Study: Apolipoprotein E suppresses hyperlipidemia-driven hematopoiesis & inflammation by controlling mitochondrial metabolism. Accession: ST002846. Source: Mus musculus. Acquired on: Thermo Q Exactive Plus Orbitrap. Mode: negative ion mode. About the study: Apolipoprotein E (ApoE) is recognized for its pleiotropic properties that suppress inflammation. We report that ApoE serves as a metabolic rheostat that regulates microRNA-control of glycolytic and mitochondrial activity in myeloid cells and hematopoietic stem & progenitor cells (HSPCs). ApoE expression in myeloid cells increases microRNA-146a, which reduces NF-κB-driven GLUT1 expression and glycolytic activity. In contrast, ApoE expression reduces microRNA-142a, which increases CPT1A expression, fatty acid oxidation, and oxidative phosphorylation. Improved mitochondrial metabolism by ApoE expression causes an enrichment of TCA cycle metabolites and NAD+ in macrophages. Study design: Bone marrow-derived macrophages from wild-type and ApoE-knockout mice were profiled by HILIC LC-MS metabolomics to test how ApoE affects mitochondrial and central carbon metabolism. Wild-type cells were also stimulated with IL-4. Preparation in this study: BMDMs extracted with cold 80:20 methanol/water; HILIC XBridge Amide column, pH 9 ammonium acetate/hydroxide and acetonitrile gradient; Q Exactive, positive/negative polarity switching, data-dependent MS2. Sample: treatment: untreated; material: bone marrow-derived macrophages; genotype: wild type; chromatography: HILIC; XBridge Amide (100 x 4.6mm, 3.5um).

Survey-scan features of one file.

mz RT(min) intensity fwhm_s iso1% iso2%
145.015 15.00 1.1e5 10 - -
67.907 15.00 8.6e4 7 - -
161.009 15.00 8.0e4 8 - -
189.041 15.00 7.9e4 10 - -
149.009 15.00 7.3e4 12 - -
174.041 15.00 6.8e4 7 - -
327.052 15.00 6.3e4 10 - -
333.029 15.00 5.5e4 15 - -
222.968 15.00 5.2e4 17 - -
693.070 15.00 4.2e4 12 - -
112.041 15.03 2.7e5 13 - -
118.999 15.03 8.4e4 12 - -
278.011 15.03 5.5e4 133 - -
267.054 15.03 5.1e4 44 - -
235.974 15.03 4.6e4 65 - -
321.066 15.03 4.4e4 30 - -
346.118 15.03 4.2e4 71 - -
60.020 15.06 5.1e4 22 - -
158.926 15.14 9.3e4 10 - -
388.542 15.14 5.0e4 12 - -
118.900 15.14 4.1e4 22 - -
122.025 15.17 8.4e4 29 - -
125.900 15.25 9.6e4 15 - -
386.096 15.31 4.3e5 12 38 -
535.085 15.31 1.7e5 10 44 -
140.972 15.31 6.7e4 12 - -
397.087 15.31 4.9e4 9 - -
307.152 15.34 3.4e5 19 16 -
482.962 15.34 2.8e5 17 12 -
402.996 15.34 1.8e5 17 - -
240.977 15.34 9.5e4 19 - -
281.973 15.34 6.7e4 12 - -
333.083 15.34 6.1e4 14 - -
504.944 15.34 5.2e4 14 - -
140.999 15.34 4.8e4 59 - -
252.999 15.37 1.1e5 12 - -
251.962 15.40 4.1e4 10 - -
125.900 15.46 1.0e5 9 - -
60.020 15.48 4.7e4 28 - -
118.999 15.48 4.3e4 38 - -
